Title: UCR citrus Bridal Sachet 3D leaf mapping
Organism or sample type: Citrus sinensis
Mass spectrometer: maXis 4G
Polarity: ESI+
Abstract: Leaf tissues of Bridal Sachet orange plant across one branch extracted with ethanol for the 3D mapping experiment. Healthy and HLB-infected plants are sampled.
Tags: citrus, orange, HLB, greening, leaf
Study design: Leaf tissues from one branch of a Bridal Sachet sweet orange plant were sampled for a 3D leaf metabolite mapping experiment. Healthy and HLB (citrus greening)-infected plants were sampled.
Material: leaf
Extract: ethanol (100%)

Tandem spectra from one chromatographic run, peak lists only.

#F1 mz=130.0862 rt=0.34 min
84.082 <186>
106.965 <80>
111.008 <58>
130.088 <999>

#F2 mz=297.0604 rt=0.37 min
105.033 <999>
106.039 <71>
114.971 <68>
123.043 <71>
137.031 <74>
145.065 <82>
149.065 <47>
158.999 <59>
168.107 <106>
175.116 <91>
177.019 <91>
188.995 <56>
191.036 <85>
192.047 <74>
203.024 <94>
217.052 <88>
229.002 <62>
231.033 <68>
235.011 <103>
235.066 <77>
239.234 <50>
251.058 <80>
256.993 <56>
267.048 <112>
273.030 <62>
291.125 <65>
297.057 <68>

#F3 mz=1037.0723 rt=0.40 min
116.070 <999>
117.073 <63>
175.115 <114>
199.042 <41>
314.876 <55>
365.108 <90>
409.064 <45>
410.906 <49>
552.788 <43>
565.783 <43>
633.053 <47>
695.040 <43>
789.982 <72>
806.268 <41>
825.966 <51>
922.021 <353>
923.031 <76>

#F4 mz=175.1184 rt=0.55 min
102.967 <114>
116.070 <209>
117.030 <217>
121.067 <99>
130.101 <195>
139.001 <95>
145.028 <162>
157.011 <66>
158.093 <261>
175.121 <999>

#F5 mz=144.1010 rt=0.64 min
84.960 <279>
144.103 <999>

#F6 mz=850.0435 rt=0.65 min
175.977 <97>
227.925 <93>
232.913 <81>
235.951 <89>
236.960 <81>
244.033 <81>
245.939 <81>
246.923 <217>
263.946 <85>
264.981 <101>
267.031 <93>
297.930 <151>
299.917 <93>
307.968 <97>
318.056 <74>
331.009 <93>
369.402 <89>
375.952 <108>
413.935 <101>
421.968 <93>
450.096 <89>
596.440 <128>
635.985 <89>
655.966 <93>
661.118 <112>
675.976 <105>
676.976 <93>
702.189 <74>
723.061 <93>
807.890 <81>
807.939 <159>
807.999 <999>
808.100 <77>
808.952 <89>
809.019 <368>
850.041 <89>

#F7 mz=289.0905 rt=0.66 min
98.992 <84>
121.029 <81>
142.087 <75>
157.984 <99>
159.130 <93>
161.960 <66>
162.024 <66>
173.083 <84>
179.043 <60>
197.042 <117>
207.052 <54>
215.058 <105>
226.898 <78>
243.017 <60>
245.870 <51>
248.991 <48>
251.036 <78>
259.990 <78>
261.074 <45>
267.000 <48>
269.231 <66>
269.916 <60>
275.079 <72>
281.044 <51>
284.903 <63>
285.013 <245>
286.087 <96>
287.079 <144>
289.088 <999>

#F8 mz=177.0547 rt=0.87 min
80.990 <72>
98.974 <84>
105.032 <202>
117.034 <44>
124.997 <57>
125.983 <72>
135.034 <35>
136.947 <67>
145.027 <180>
151.020 <72>
167.083 <42>
174.962 <57>
175.028 <64>
177.052 <999>

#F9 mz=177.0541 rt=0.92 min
89.037 <97>
105.032 <337>
106.033 <81>
132.994 <42>
134.038 <152>
143.021 <78>
145.004 <88>
145.030 <282>
146.035 <78>
154.946 <65>
158.002 <49>
159.040 <84>
160.079 <71>
172.950 <91>
174.035 <88>
174.051 <78>
174.968 <94>
177.057 <999>

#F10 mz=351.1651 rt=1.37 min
116.067 <33>
116.988 <33>
130.102 <30>
145.028 <96>
146.033 <45>
147.057 <46>
149.055 <43>
157.107 <40>
158.091 <56>
163.108 <50>
175.102 <53>
175.122 <135>
176.093 <50>
177.055 <730>
178.057 <66>
179.056 <43>
186.054 <33>
186.078 <35>
188.977 <30>
203.067 <43>
228.084 <35>
229.075 <38>
300.137 <35>
319.048 <31>
333.070 <35>
334.129 <30>
341.868 <30>
349.181 <84>
351.169 <999>

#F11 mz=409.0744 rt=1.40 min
105.037 <134>
117.034 <67>
119.068 <55>
126.987 <59>
136.063 <88>
145.032 <73>
145.060 <73>
146.039 <36>
162.021 <38>
162.056 <42>
163.096 <42>
177.053 <376>
178.062 <42>
187.055 <46>
199.036 <210>
215.016 <46>
231.109 <40>
233.026 <172>
233.146 <50>
234.033 <67>
246.047 <61>
251.035 <46>
255.007 <55>
259.106 <38>
263.007 <59>
281.097 <42>
299.098 <59>
308.113 <48>
321.029 <55>
324.981 <48>
326.008 <42>
341.087 <67>
393.118 <46>
406.703 <48>
407.176 <40>
409.077 <999>

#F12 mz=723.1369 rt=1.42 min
142.089 <61>
145.027 <81>
146.038 <57>
167.072 <61>
172.993 <70>
177.053 <397>
178.062 <169>
179.025 <50>
190.112 <57>
193.062 <64>
199.040 <186>
200.040 <96>
233.028 <372>
234.034 <53>
241.036 <50>
258.077 <53>
293.039 <57>
293.108 <61>
323.031 <66>
325.135 <57>
335.673 <72>
337.055 <291>
338.055 <68>
338.100 <50>
368.231 <55>
371.021 <64>
385.161 <61>
389.082 <88>
391.064 <64>
409.073 <999>
410.082 <245>
441.013 <50>
505.234 <50>
528.027 <59>
559.141 <57>
641.144 <68>

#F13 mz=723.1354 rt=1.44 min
117.070 <61>
118.088 <49>
119.053 <61>
145.024 <199>
156.982 <46>
177.056 <475>
178.065 <118>
179.063 <78>
199.041 <137>
225.094 <46>
230.066 <76>
233.021 <122>
234.041 <61>
265.076 <51>
266.993 <46>
273.027 <46>
297.117 <53>
300.984 <49>
337.052 <363>
337.109 <49>
337.136 <51>
339.053 <46>
340.137 <61>
360.202 <72>
366.075 <51>
369.070 <46>
399.065 <65>
403.097 <72>
406.082 <72>
409.077 <999>
410.050 <125>
410.083 <330>
411.122 <46>
545.079 <51>
563.596 <61>
667.074 <46>

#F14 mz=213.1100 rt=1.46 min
184.105 <46>
195.133 <113>
211.607 <60>
213.109 <999>

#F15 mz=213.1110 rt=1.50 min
84.960 <70>
118.033 <66>
141.055 <63>
178.163 <84>
213.108 <999>

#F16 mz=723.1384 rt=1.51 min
117.031 <112>
126.974 <48>
145.024 <189>
147.046 <71>
153.118 <52>
174.101 <67>
177.055 <660>
178.056 <173>
179.060 <48>
199.034 <227>
207.064 <58>
233.023 <289>
234.010 <46>
248.979 <46>
259.107 <90>
287.038 <71>
304.975 <44>
325.054 <75>
335.098 <50>
335.925 <90>
337.051 <356>
337.682 <46>
352.173 <44>
368.974 <44>
371.127 <69>
391.065 <50>
406.058 <65>
406.161 <50>
409.023 <85>
409.075 <999>
410.075 <246>
411.075 <46>
425.029 <46>
564.607 <48>
567.251 <60>
635.064 <87>

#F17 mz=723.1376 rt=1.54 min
81.071 <60>
105.036 <81>
144.014 <62>
145.029 <75>
146.029 <106>
177.054 <448>
178.056 <50>
199.035 <137>
201.055 <46>
215.014 <54>
223.109 <50>
225.073 <56>
230.973 <54>
233.024 <280>
234.019 <48>
249.008 <50>
259.107 <97>
277.117 <52>
285.068 <64>
305.128 <54>
325.009 <58>
337.051 <406>
354.048 <48>
355.099 <58>
373.184 <58>
406.165 <83>
409.073 <999>
410.076 <66>
411.034 <64>
528.159 <48>
552.611 <58>
588.161 <48>
600.035 <72>
603.070 <72>
701.844 <58>
706.094 <50>

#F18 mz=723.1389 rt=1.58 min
97.062 <48>
145.028 <185>
174.092 <66>
177.054 <438>
179.060 <51>
199.031 <89>
217.034 <52>
233.030 <423>
259.111 <261>
297.065 <48>
305.032 <49>
323.091 <49>
337.054 <259>
338.057 <67>
378.076 <43>
406.166 <213>
407.162 <115>
408.158 <110>
409.072 <999>
410.083 <218>
411.131 <49>
420.118 <44>
707.267 <52>

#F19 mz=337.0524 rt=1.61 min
95.044 <67>
103.040 <110>
105.033 <73>
112.056 <63>
129.104 <57>
147.045 <60>
151.108 <77>
163.006 <80>
165.099 <117>
215.024 <87>
216.020 <53>
234.072 <93>
241.085 <83>
243.098 <90>
251.106 <83>
299.073 <47>
301.133 <73>
310.109 <97>
337.053 <999>

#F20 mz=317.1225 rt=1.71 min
105.033 <508>
106.033 <85>
111.120 <95>
119.032 <52>
120.079 <62>
124.048 <111>
133.054 <102>
135.111 <79>
147.025 <43>
155.074 <52>
165.992 <79>
177.055 <138>
231.076 <65>
235.089 <65>
243.019 <82>
255.102 <59>
270.111 <92>
272.097 <62>
273.108 <52>
301.114 <56>
317.119 <999>

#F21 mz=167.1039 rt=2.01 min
84.961 <61>
121.096 <78>
125.986 <111>
144.053 <83>
145.836 <53>
149.081 <103>
167.106 <999>

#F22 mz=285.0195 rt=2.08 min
98.975 <109>
108.044 <263>
130.018 <77>
156.010 <663>
157.011 <57>
157.997 <44>
207.068 <206>
219.144 <105>
222.088 <117>
236.063 <77>
238.005 <101>
241.104 <142>
267.190 <182>
285.023 <999>

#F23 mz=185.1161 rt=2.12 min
85.032 <58>
91.048 <55>
101.022 <55>
123.945 <60>
131.095 <40>
137.027 <83>
158.995 <58>
160.128 <52>
161.946 <32>
163.947 <89>
167.101 <58>
169.119 <46>
177.050 <81>
177.070 <58>
178.012 <63>
182.076 <92>
185.116 <999>

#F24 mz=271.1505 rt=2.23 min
141.086 <42>
157.042 <32>
181.064 <50>
219.109 <37>
230.041 <60>
234.065 <50>
241.086 <37>
247.082 <155>
251.082 <46>
269.144 <22>
271.152 <999>

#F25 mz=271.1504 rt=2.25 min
83.049 <33>
85.024 <35>
109.100 <29>
123.043 <29>
135.116 <27>
149.092 <27>
153.067 <29>
181.102 <53>
194.069 <28>
197.091 <40>
202.056 <27>
219.088 <25>
247.067 <29>
252.088 <35>
252.995 <29>
254.182 <35>
257.970 <27>
271.153 <999>

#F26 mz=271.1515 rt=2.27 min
120.058 <22>
144.064 <21>
152.063 <29>
173.017 <23>
177.093 <16>
207.075 <16>
213.008 <21>
232.946 <22>
234.081 <31>
243.093 <26>
244.996 <18>
247.078 <33>
249.766 <13>
252.093 <20>
262.195 <34>
269.121 <13>
269.287 <16>
271.151 <999>

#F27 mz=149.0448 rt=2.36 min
75.026 <109>
76.025 <139>
115.002 <78>
121.029 <78>
131.009 <87>
133.013 <556>
149.046 <999>

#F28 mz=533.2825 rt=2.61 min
93.069 <33>
117.056 <37>
120.052 <33>
121.030 <51>
127.035 <55>
135.043 <42>
136.077 <42>
139.106 <49>
147.042 <55>
160.072 <100>
161.134 <39>
167.055 <45>
175.038 <124>
178.056 <45>
196.075 <39>
207.068 <156>
213.054 <42>
216.157 <42>
239.052 <52>
249.046 <39>
263.058 <46>
293.111 <34>
304.702 <40>
308.182 <39>
341.014 <34>
350.177 <104>
351.117 <40>
367.117 <68>
369.123 <54>
390.108 <39>
470.215 <65>
471.214 <36>
518.326 <39>
530.277 <48>
531.284 <55>
533.288 <999>

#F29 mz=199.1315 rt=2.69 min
106.990 <106>
158.963 <110>
186.034 <67>
199.131 <999>

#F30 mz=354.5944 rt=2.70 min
127.037 <160>
129.056 <132>
143.002 <92>
147.047 <100>
152.994 <132>
153.016 <281>
163.024 <116>
177.054 <104>
194.020 <88>
199.181 <100>
200.985 <132>
219.016 <92>
225.041 <124>
234.989 <96>
237.028 <225>
249.991 <88>
300.018 <112>
301.011 <124>
301.071 <349>
303.088 <501>
310.166 <185>
313.091 <148>
315.177 <96>
325.078 <501>
325.834 <108>
329.144 <92>
332.068 <132>
333.095 <104>
334.077 <561>
334.823 <128>
336.073 <96>
337.052 <116>
339.239 <92>
341.072 <201>
343.085 <999>

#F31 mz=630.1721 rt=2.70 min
85.026 <150>
129.055 <102>
147.063 <55>
151.075 <63>
153.019 <105>
165.019 <67>
177.052 <227>
179.033 <89>
245.050 <51>
286.049 <45>
301.066 <82>
303.086 <999>
304.089 <257>
305.086 <86>
307.994 <56>
331.057 <76>
331.095 <97>
345.096 <51>
377.072 <45>
393.056 <63>
395.040 <52>
395.067 <114>
401.076 <62>
431.135 <103>
449.145 <310>
465.139 <160>
466.146 <53>
475.105 <81>
476.113 <456>
477.125 <81>
503.082 <61>
521.102 <45>
589.732 <51>
611.207 <118>
612.207 <58>
630.169 <463>

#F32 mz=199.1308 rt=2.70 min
113.096 <64>
123.083 <102>
128.947 <66>
135.939 <33>
141.960 <41>
145.102 <100>
155.103 <77>
180.148 <66>
199.128 <999>

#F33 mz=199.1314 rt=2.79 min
81.027 <86>
81.076 <63>
169.128 <120>
181.121 <50>
183.129 <96>
199.130 <999>

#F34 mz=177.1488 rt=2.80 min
89.028 <156>
101.091 <262>
116.980 <180>
117.027 <229>
117.090 <491>
118.033 <196>
145.027 <999>
150.013 <147>

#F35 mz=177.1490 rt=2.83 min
78.045 <147>
101.094 <306>
117.035 <180>
117.091 <886>
134.033 <366>
145.027 <999>
149.063 <140>
159.059 <246>
161.132 <180>
172.941 <220>

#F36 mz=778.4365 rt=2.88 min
112.085 <28>
117.036 <23>
125.052 <24>
169.095 <27>
179.100 <21>
183.101 <24>
194.126 <32>
225.035 <26>
227.086 <32>
230.088 <28>
237.137 <78>
242.157 <24>
244.107 <21>
247.152 <22>
302.065 <25>
306.187 <24>
309.192 <69>
334.192 <40>
335.207 <31>
369.136 <23>
383.199 <23>
423.218 <40>
424.173 <21>
437.226 <27>
448.218 <22>
451.960 <23>
480.236 <37>
496.246 <23>
577.279 <23>
693.984 <46>
733.406 <64>
734.436 <30>
750.432 <43>
763.416 <42>
774.644 <22>
778.436 <999>

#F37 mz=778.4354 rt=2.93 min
159.094 <10>
169.117 <13>
177.057 <14>
177.104 <17>
183.116 <10>
192.115 <20>
195.073 <13>
195.113 <17>
237.134 <19>
244.117 <10>
254.161 <9>
297.092 <12>
298.175 <10>
309.187 <18>
325.093 <11>
334.172 <14>
347.123 <11>
378.204 <10>
395.226 <11>
423.233 <18>
440.250 <9>
449.160 <10>
480.239 <9>
491.134 <9>
492.264 <11>
517.292 <11>
664.493 <10>
733.399 <10>
735.414 <14>
736.026 <12>
750.424 <19>
751.446 <12>
761.411 <29>
762.406 <9>
775.177 <15>
778.435 <999>

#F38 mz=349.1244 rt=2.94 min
125.058 <63>
126.997 <98>
145.023 <39>
149.024 <78>
198.015 <66>
245.115 <346>
246.104 <89>
255.084 <83>
263.136 <51>
266.129 <63>
280.094 <69>
287.003 <66>
297.108 <57>
309.076 <72>
311.040 <54>
332.053 <69>
347.086 <78>
347.196 <54>
349.127 <999>

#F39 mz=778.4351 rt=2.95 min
130.063 <13>
141.102 <13>
143.120 <9>
159.091 <6>
195.119 <7>
207.065 <8>
212.139 <17>
237.136 <19>
244.110 <6>
265.155 <9>
283.202 <6>
298.172 <6>
306.193 <18>
309.194 <22>
310.194 <7>
326.169 <6>
329.195 <8>
334.188 <21>
351.212 <19>
383.188 <8>
395.219 <11>
468.260 <11>
469.280 <7>
480.237 <8>
493.279 <6>
497.255 <9>
577.285 <15>
662.366 <8>
665.351 <8>
690.379 <8>
733.420 <11>
750.444 <39>
751.435 <10>
761.412 <30>
762.415 <13>
778.435 <999>

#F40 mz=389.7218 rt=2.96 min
86.099 <39>
91.056 <36>
112.106 <39>
130.052 <47>
144.100 <34>
148.059 <39>
149.060 <52>
157.028 <37>
160.094 <50>
177.102 <40>
207.069 <47>
209.010 <49>
209.044 <55>
231.083 <34>
236.028 <34>
241.081 <47>
281.100 <37>
298.165 <32>
305.166 <40>
319.086 <36>
327.200 <42>
340.060 <49>
340.209 <118>
341.202 <37>
352.223 <37>
353.715 <36>
354.207 <193>
354.699 <42>
354.928 <58>
375.724 <183>
376.217 <91>
376.727 <47>
381.223 <62>
381.708 <34>
387.669 <49>
389.723 <999>
